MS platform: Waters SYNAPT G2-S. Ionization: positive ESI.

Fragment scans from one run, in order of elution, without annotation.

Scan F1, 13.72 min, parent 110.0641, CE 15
INTENSE (>33%): 109.071; 110.063; 110.072

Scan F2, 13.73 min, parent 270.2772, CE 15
INTENSE (>33%): 158.148; 184.027; 184.034; 185.034; 213.026; 213.031; 214.038; 225.029; 241.068; 243.066 | MODERATE (8-33%): 105.026; 129.063; 214.024; 270.277

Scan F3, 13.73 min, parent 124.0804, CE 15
INTENSE (>33%): 84.074; 107.052; 111.069; 111.087

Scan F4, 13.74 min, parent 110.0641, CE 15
INTENSE (>33%): 53.361 | MODERATE (8-33%): 96.046; 110.062

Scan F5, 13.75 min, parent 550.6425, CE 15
INTENSE (>33%): 550.643 | MODERATE (8-33%): 298.348 | FAINT (<8%): 81.063; 192.024; 201.100; 266.999; 299.350; 327.875; 341.346; 408.896; 433.967; 444.189; 481.186; 545.560

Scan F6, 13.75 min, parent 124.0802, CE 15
INTENSE (>33%): 84.039; 85.077; 97.068; 107.055

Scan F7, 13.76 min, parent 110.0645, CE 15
INTENSE (>33%): 56.025; 93.033; 95.051; 110.067

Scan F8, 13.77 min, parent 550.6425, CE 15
INTENSE (>33%): 550.643 | FAINT (<8%): 280.269; 283.263; 296.339; 298.347; 299.349; 329.701; 425.336; 452.293; 478.079; 511.210; 533.752; 542.012; 546.337

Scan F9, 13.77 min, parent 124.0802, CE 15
INTENSE (>33%): 109.035; 124.082

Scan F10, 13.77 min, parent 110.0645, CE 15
INTENSE (>33%): 70.059; 110.066

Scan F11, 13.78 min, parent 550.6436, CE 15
INTENSE (>33%): 550.644 | MODERATE (8-33%): 298.345 | FAINT (<8%): 227.198; 236.968; 264.003; 296.331; 299.353; 304.183; 314.800; 369.111; 392.256; 463.058; 491.179; 519.904

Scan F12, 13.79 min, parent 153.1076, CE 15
INTENSE (>33%): 72.930; 111.073; 111.082; 112.077; 113.086; 113.099; 114.085; 125.102; 137.100

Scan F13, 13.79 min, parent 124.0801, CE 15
INTENSE (>33%): 80.041; 124.082 | MODERATE (8-33%): 68.043; 109.032; 109.069; 110.065; 114.087

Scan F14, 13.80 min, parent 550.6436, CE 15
INTENSE (>33%): 550.643 | FAINT (<8%): 134.087; 199.126; 253.104; 260.933; 264.714; 269.101; 296.328; 298.348; 353.252; 453.807; 467.005; 483.420; 505.404

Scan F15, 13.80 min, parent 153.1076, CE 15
INTENSE (>33%): 98.063; 110.064; 111.061 | MODERATE (8-33%): 112.043; 112.070

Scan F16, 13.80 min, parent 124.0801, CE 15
INTENSE (>33%): 124.081 | MODERATE (8-33%): 60.569; 82.040; 85.071; 103.577

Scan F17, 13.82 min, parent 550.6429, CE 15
INTENSE (>33%): 550.643 | MODERATE (8-33%): 298.347 | FAINT (<8%): 133.081; 274.889; 299.347; 299.360; 337.161; 344.907; 346.317; 397.386; 403.734; 448.442; 454.838; 491.373

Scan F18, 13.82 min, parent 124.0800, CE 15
INTENSE (>33%): 83.053; 124.080

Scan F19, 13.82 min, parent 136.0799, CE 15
INTENSE (>33%): 82.058; 95.053; 97.068; 109.005; 119.053; 120.062; 136.081 | MODERATE (8-33%): 109.066

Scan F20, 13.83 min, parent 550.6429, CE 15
INTENSE (>33%): 550.643 | FAINT (<8%): 109.095; 134.081; 159.114; 170.005; 215.129; 298.270; 298.346; 300.284; 308.085; 344.120; 383.252; 459.244; 520.600

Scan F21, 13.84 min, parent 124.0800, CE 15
INTENSE (>33%): 83.052

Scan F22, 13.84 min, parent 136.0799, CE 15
INTENSE (>33%): 78.025; 107.053; 109.068; 119.052; 120.047; 134.089

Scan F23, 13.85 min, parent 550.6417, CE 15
INTENSE (>33%): 550.642 | MODERATE (8-33%): 298.345 | FAINT (<8%): 92.039; 227.196; 245.044; 281.053; 298.351; 299.348; 316.282; 332.742; 336.756; 507.733; 515.156; 524.296

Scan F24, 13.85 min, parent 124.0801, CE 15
INTENSE (>33%): 82.387; 124.082

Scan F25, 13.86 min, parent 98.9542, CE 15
INTENSE (>33%): 50.612; 60.258

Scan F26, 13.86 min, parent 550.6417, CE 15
INTENSE (>33%): 550.642 | FAINT (<8%): 83.078; 136.084; 199.160; 234.068; 296.342; 298.347; 299.347; 309.120; 324.979; 359.934; 395.911; 403.052; 532.675

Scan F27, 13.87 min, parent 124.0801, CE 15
INTENSE (>33%): 85.069; 119.203; 124.079

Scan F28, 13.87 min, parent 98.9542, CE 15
INTENSE (>33%): 65.719; 70.865

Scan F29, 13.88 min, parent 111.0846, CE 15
INTENSE (>33%): 62.034; 85.069; 98.954 | MODERATE (8-33%): 72.056

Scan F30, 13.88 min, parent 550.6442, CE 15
INTENSE (>33%): 550.642 | FAINT (<8%): 252.870; 298.346; 311.303; 327.139; 332.098; 342.215; 369.283; 373.269; 401.321; 447.243; 490.320; 511.032; 548.904

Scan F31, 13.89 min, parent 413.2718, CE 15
INTENSE (>33%): 413.273 | MODERATE (8-33%): 95.078; 105.038; 169.059; 201.109; 209.078; 228.127; 253.872; 281.265; 301.111; 328.083; 355.181; 381.316; 385.931

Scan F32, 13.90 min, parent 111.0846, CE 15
INTENSE (>33%): 111.082; 111.086

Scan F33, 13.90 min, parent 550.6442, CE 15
INTENSE (>33%): 550.643 | FAINT (<8%): 89.054; 262.114; 279.206; 296.297; 298.345; 298.354; 299.353; 329.724; 334.952; 352.324; 385.206; 495.294; 535.463

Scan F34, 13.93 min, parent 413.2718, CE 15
INTENSE (>33%): 243.147; 255.959; 297.278; 301.910; 325.963; 413.267; 413.275 | MODERATE (8-33%): 97.093; 109.970; 138.964; 217.080; 300.122; 311.022; 371.336

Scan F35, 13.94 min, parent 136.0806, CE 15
INTENSE (>33%): 82.031; 96.062; 136.079 | MODERATE (8-33%): 98.952; 107.054

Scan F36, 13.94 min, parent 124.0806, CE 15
INTENSE (>33%): 110.088; 124.079 | MODERATE (8-33%): 83.052

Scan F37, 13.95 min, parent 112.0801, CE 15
INTENSE (>33%): 70.057; 112.081

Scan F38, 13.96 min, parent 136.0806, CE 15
INTENSE (>33%): 84.906; 94.055; 95.053; 111.070; 121.030; 136.084

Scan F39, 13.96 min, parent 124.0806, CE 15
INTENSE (>33%): 84.074; 124.081

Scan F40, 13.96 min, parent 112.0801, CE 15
INTENSE (>33%): 98.041

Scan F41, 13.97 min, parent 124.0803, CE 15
INTENSE (>33%): 109.067; 124.079 | MODERATE (8-33%): 77.122

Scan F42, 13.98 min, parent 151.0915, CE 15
INTENSE (>33%): 70.044; 72.073; 80.040; 81.039; 96.048; 109.070; 110.064; 151.092 | MODERATE (8-33%): 59.891; 112.079; 126.098

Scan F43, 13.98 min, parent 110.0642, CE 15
INTENSE (>33%): 109.069 | MODERATE (8-33%): 110.063

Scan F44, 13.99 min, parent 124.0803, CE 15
INTENSE (>33%): 97.067; 109.070; 124.079

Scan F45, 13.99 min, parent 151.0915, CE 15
INTENSE (>33%): 93.062; 96.050; 111.073; 111.084; 112.080; 112.083; 126.094; 137.967 | MODERATE (8-33%): 66.026; 110.063; 111.080; 114.098

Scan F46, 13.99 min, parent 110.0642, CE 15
INTENSE (>33%): 84.049; 95.946; 96.046; 101.962; 110.062; 110.066

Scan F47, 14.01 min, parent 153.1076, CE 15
INTENSE (>33%): 113.078; 115.961; 120.051; 136.083; 153.109 | MODERATE (8-33%): 55.959; 74.931; 114.095; 128.109; 144.116

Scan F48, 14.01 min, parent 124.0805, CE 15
INTENSE (>33%): 50.026; 107.057; 109.067; 124.084

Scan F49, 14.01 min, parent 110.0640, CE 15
INTENSE (>33%): 70.020; 110.064 | MODERATE (8-33%): 83.053; 99.106

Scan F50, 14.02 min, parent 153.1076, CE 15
INTENSE (>33%): 68.043; 98.062; 108.047; 111.084; 113.082; 114.097; 121.878; 136.079; 137.027; 137.075; 153.109 | MODERATE (8-33%): 99.876; 121.070; 135.083

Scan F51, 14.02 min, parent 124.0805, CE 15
INTENSE (>33%): 82.046; 107.053; 124.080 | MODERATE (8-33%): 83.053; 111.083

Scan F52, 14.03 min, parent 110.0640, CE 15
INTENSE (>33%): 84.293; 110.064

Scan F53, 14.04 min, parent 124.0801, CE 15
INTENSE (>33%): 124.082 | MODERATE (8-33%): 84.036; 91.321

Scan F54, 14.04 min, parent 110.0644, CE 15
INTENSE (>33%): 61.068

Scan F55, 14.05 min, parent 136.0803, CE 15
INTENSE (>33%): 96.060; 97.058; 98.954; 110.063; 111.057; 136.079 | MODERATE (8-33%): 99.000; 120.049

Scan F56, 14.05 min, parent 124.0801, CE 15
INTENSE (>33%): 108.049 | MODERATE (8-33%): 95.014

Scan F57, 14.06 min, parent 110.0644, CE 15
INTENSE (>33%): 110.064 | MODERATE (8-33%): 82.120; 97.948

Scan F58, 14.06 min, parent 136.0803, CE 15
INTENSE (>33%): 97.068; 110.114; 122.061; 123.052; 123.085; 136.083

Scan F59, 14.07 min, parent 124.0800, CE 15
INTENSE (>33%): 71.946; 82.046; 85.042; 96.053; 106.027; 107.875; 108.951

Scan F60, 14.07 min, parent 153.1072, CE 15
INTENSE (>33%): 114.095; 114.099; 136.045 | MODERATE (8-33%): 94.879; 122.014; 137.124; 153.108

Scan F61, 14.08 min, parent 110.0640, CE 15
INTENSE (>33%): 66.026; 70.058; 110.066

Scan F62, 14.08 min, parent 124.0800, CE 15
INTENSE (>33%): 100.068; 124.080 | MODERATE (8-33%): 72.211

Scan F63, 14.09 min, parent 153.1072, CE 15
INTENSE (>33%): 77.105; 83.057; 91.049; 98.066; 109.073; 126.098; 127.099; 137.050; 153.110

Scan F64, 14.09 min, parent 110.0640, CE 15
INTENSE (>33%): 74.796; 110.064 | MODERATE (8-33%): 98.953; 101.150

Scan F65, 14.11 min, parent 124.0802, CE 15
INTENSE (>33%): 111.086; 124.083

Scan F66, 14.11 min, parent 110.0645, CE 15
INTENSE (>33%): 70.057; 110.064 | MODERATE (8-33%): 68.041

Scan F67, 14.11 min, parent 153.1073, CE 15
INTENSE (>33%): 96.060; 111.082; 113.065; 113.088; 114.096; 153.107 | MODERATE (8-33%): 112.079; 126.092

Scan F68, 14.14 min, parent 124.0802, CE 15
INTENSE (>33%): 82.995; 106.055; 111.084; 124.078

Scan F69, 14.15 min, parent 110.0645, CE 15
INTENSE (>33%): 70.060; 93.036

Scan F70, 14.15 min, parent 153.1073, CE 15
INTENSE (>33%): 84.073; 95.054; 98.065; 113.100; 126.094; 135.088; 136.007; 138.089

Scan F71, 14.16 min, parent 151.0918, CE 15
INTENSE (>33%): 110.065; 111.070; 111.903; 112.078; 126.155 | MODERATE (8-33%): 87.983; 92.043; 98.066; 110.078; 114.095; 124.080; 135.062; 136.881

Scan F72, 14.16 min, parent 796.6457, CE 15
INTENSE (>33%): 227.198 | MODERATE (8-33%): 228.202; 245.275; 356.083; 796.636; 796.654 | FAINT (<8%): 190.065; 368.917; 524.708; 574.614; 591.803; 625.798; 727.618; 765.993

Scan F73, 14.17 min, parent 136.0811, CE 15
INTENSE (>33%): 97.069; 99.050; 112.152; 120.049

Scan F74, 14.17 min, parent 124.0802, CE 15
INTENSE (>33%): 82.057; 83.051; 95.052

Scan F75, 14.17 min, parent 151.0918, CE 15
INTENSE (>33%): 95.053; 110.065; 110.078; 122.074; 137.050; 151.091 | MODERATE (8-33%): 55.071; 109.055; 109.070; 114.094

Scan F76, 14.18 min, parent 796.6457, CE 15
INTENSE (>33%): 227.197; 796.644 | MODERATE (8-33%): 228.197; 228.203; 781.888 | FAINT (<8%): 291.196; 313.323; 330.334; 378.738; 511.849; 639.368; 685.935; 737.746; 751.500

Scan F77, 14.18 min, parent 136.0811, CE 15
INTENSE (>33%): 94.056; 109.073; 110.066; 133.112; 136.081

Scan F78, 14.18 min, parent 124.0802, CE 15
INTENSE (>33%): 111.071; 124.082

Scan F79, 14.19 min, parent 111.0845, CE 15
INTENSE (>33%): 50.904; 59.746; 82.776; 88.628; 93.015; 104.237 | MODERATE (8-33%): 55.436

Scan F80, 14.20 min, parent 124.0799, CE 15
INTENSE (>33%): 68.043; 111.073; 124.080 | MODERATE (8-33%): 111.060

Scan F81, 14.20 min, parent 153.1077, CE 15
INTENSE (>33%): 94.060; 98.064; 110.040; 112.079; 123.085; 125.073; 140.112; 153.108 | MODERATE (8-33%): 139.046

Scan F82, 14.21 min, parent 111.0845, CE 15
INTENSE (>33%): 85.159; 107.851; 111.086

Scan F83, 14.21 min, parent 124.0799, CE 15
INTENSE (>33%): 109.068; 124.084

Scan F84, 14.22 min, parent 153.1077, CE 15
INTENSE (>33%): 84.048; 98.063; 110.061; 114.095; 124.052; 137.101; 153.111 | MODERATE (8-33%): 95.058; 109.070

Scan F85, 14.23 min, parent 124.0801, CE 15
INTENSE (>33%): 60.901; 112.010; 124.081 | MODERATE (8-33%): 94.962; 98.070

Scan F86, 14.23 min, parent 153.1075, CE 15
INTENSE (>33%): 81.040; 110.064; 111.070; 112.073; 112.082; 114.094 | MODERATE (8-33%): 136.079; 136.092

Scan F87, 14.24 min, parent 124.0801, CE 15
INTENSE (>33%): 51.574; 84.515; 124.081

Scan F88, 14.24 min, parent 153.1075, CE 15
INTENSE (>33%): 57.038; 114.095; 136.082; 153.106; 153.110 | MODERATE (8-33%): 55.047; 72.071; 139.046; 151.145

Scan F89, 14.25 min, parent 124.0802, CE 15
INTENSE (>33%): 67.021; 85.902; 110.078; 124.084

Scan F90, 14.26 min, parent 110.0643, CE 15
INTENSE (>33%): 84.938; 110.066

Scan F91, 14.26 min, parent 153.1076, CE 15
INTENSE (>33%): 80.102; 94.041; 96.057; 98.062; 110.065; 111.084; 137.940; 149.035
